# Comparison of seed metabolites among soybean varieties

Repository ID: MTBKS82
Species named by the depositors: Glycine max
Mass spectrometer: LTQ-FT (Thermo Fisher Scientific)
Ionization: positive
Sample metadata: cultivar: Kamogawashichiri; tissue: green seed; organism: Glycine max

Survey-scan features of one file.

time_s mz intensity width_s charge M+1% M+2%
1586 609.255 4.1e3 262 - - -
1586 265.146 2.7e3 11 - - -
1586 265.141 2.0e3 11 - - -
1586 266.233 1.8e3 73 - - -
1586 811.374 1.5e3 82 - - -
1586 610.292 1.4e3 24 - - -
1588 1139.654 5.4e3 70 - - -
1588 1123.706 1.5e3 27 - - -
1588 625.292 8.4e2 57 - - -
1591 1123.677 3.3e3 200 1 75 -
1591 810.349 1.8e3 76 - - -
1591 609.320 8.7e2 32 - - -
1593 540.613 3.3e3 35 - - -
1593 810.371 2.5e3 171 - - -
1593 376.019 2.5e3 35 - - -
1593 609.268 1.7e3 95 - - -
1593 616.785 1.3e3 11 - - -
1593 1118.549 1.1e3 21 - - -
1596 899.500 3.6e3 8 - - -
1596 1119.643 1.5e3 60 - - -
1596 380.025 1.2e3 27 - - -
1596 198.185 1.2e3 32 - - -
1599 522.355 1.5e3 57 - - -
1599 1139.615 1.1e3 27 - - -
1602 945.507 6.5e3 16 - - -
1602 609.266 1.9e3 121 - - -
1604 469.354 2.7e3 46 - - -
1604 249.206 1.8e3 62 - - -
1607 813.463 2.7e3 14 - - -
1607 1234.096 2.6e3 14 - - -
1607 1331.623 2.1e3 11 - - -
1607 785.154 1.8e3 46 - - -
1610 946.510 3.0e3 16 - - -
1610 610.270 1.1e3 22 - - -
1613 617.300 3.2e3 22 - - -
1613 1102.554 1.4e3 14 - - -
1613 1118.549 1.1e3 38 1 106 -
1613 1118.599 8.6e2 38 - - -
1615 610.246 1.1e3 30 - - -
1615 378.051 1.0e3 36 - - -
